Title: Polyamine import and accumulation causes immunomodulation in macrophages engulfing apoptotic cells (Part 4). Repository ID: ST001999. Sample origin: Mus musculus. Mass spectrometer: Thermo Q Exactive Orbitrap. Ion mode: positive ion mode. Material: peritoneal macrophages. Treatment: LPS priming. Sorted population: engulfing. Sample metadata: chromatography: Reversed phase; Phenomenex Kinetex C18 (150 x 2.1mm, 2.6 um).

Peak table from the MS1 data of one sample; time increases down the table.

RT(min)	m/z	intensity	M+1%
3.28	131.533	2.7e4	-
3.28	104.071	2.4e4	-
3.28	142.089	2.4e4	-
3.28	362.925	2.1e4	-
3.28	178.133	2.1e4	-
3.28	306.818	1.9e4	-
3.29	310.309	1.3e5	20
3.29	103.956	2.5e4	-
3.29	179.933	2.2e4	-
3.29	198.862	6.6e4	-
3.29	206.893	6.3e4	-
3.29	218.919	5.8e4	-
3.29	274.880	3.7e4	-
3.29	130.097	3.2e4	-
3.29	258.817	2.4e4	-
3.29	352.896	2.0e4	-
3.29	148.993	1.8e4	-
3.30	610.182	2.2e4	-
3.30	276.877	2.1e4	-
3.31	123.079	7.1e5	12
3.32	100.060	2.5e5	-
3.32	164.094	2.6e4	-
3.33	137.095	2.4e4	-
3.33	166.108	2.3e4	-
3.33	179.056	2.0e4	-
3.33	194.117	1.8e4	-
3.34	122.071	9.7e5	-
3.34	113.067	9.0e4	-
3.34	124.094	2.8e4	-
3.34	73.066	2.1e4	-
3.34	103.087	2.1e4	-
3.34	255.231	1.9e4	-
3.35	124.082	1.0e5	-
3.35	234.169	1.8e4	-
3.36	159.066	3.6e4	-
3.36	95.061	1.1e6	-
3.36	121.064	6.5e5	-
3.36	164.101	1.6e5	-
3.36	133.063	4.1e4	-
3.36	114.079	2.8e4	-
